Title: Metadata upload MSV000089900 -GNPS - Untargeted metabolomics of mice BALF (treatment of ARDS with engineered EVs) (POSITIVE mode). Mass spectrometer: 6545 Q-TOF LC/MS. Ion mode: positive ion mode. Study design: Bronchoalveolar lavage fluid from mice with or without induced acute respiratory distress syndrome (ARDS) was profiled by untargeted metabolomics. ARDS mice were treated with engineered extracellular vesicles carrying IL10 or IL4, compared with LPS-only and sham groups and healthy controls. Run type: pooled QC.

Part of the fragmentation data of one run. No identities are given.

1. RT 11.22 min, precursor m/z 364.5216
89.060	100
183.078	68
111.042	67
189.037	56
145.016	50
240.110	50
196.089	47
119.087	47
306.153	42
90.060	33
285.135	29
233.065	27
205.095	25
321.124	24
175.049	20
195.126	19
271.124	19
131.069	10

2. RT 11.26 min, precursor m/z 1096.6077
1096.609	100
1094.845	12
1093.493	8
1094.947	7
1094.415	6
1093.692	6
1087.645	6
1094.761	6
1093.430	6
1091.835	6
874.377	6
1046.192	6
1092.944	6
1094.314	6
980.394	6
1078.945	6
881.839	6
959.052	6
983.443	6
1082.992	5
921.751	5
1067.327	5

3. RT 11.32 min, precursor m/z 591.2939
568.290	100
568.793	52
546.276	10
233.071	7
277.095	6
546.781	5
83.050	4
480.244	4
569.291	3
524.762	3
537.273	2
568.373	2
259.087	2
137.094	2
69.069	2
169.102	2
159.116	2

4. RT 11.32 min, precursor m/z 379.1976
379.196	100
233.066	7
89.058	5
133.086	5
196.084	4
262.124	4
67.015	4
240.108	3
218.100	3
329.158	3
365.185	2
328.164	2
148.003	2
177.111	2
217.095	2
132.059	2
102.064	2
74.029	2
321.117	2
227.099	1
145.016	1
364.846	1

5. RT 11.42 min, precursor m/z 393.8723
393.873	100
89.060	8
133.086	3
196.086	3
67.015	3
233.068	2
162.040	2
335.168	2
350.179	2
166.085	2
379.195	2
218.100	1
262.123	1
293.146	1
277.084	1
59.047	1
379.865	1
347.139	1
219.078	1
257.054	1
277.128	1
284.128	1

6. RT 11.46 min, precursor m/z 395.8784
395.878	100
232.130	2
221.112	1
210.109	1
332.996	1
175.047	1

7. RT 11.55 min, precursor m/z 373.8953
373.896	100
221.138	21
199.123	13
133.084	8
243.149	7
343.209	5
358.297	4
371.219	3
265.163	3
287.174	2
364.215	1
221.209	1

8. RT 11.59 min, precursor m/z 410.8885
89.059	100
133.084	97
410.886	77
111.042	57
195.061	38
395.184	32
144.076	32
175.052	27
199.093	27
176.081	21
395.875	18
73.026	16
73.063	15
85.014	15
263.109	15
95.046	14
188.094	14
177.065	12
310.129	9
173.078	9
131.026	9
199.052	9

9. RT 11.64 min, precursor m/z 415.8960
131.060	100
89.059	99
174.072	36
130.046	26
133.085	26
152.059	26
196.084	25
64.007	14
67.013	12
122.059	8
90.063	8
146.068	8
134.086	7
270.128	7
87.041	7
102.067	6
86.020	6
73.012	5
240.111	5
218.101	4
293.137	4
71.048	4

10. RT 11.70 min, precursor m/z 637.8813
637.872	100
89.060	2
133.086	2
254.143	2
177.112	1
210.117	1
634.307	1
634.140	1
188.101	1
87.045	1
298.168	1

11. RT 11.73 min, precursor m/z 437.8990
437.898	100
89.060	9
423.890	5
423.224	4
133.085	3
111.042	2
284.134	2
233.068	2
80.054	2
188.102	2
111.071	2
67.014	2
144.076	2
177.111	2
145.014	1
199.097	1
146.060	1
103.070	1
221.141	1
195.060	1
259.087	1
321.113	1

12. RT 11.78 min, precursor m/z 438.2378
438.234	100
89.059	12
111.043	5
423.225	4
133.084	4
131.070	2
67.016	2
124.078	2
306.153	2
132.056	2
233.066	2
177.111	2
315.157	1
409.220	1
322.116	1
262.119	1
277.094	1
423.189	1
335.169	1
144.077	1
365.142	1
436.208	1
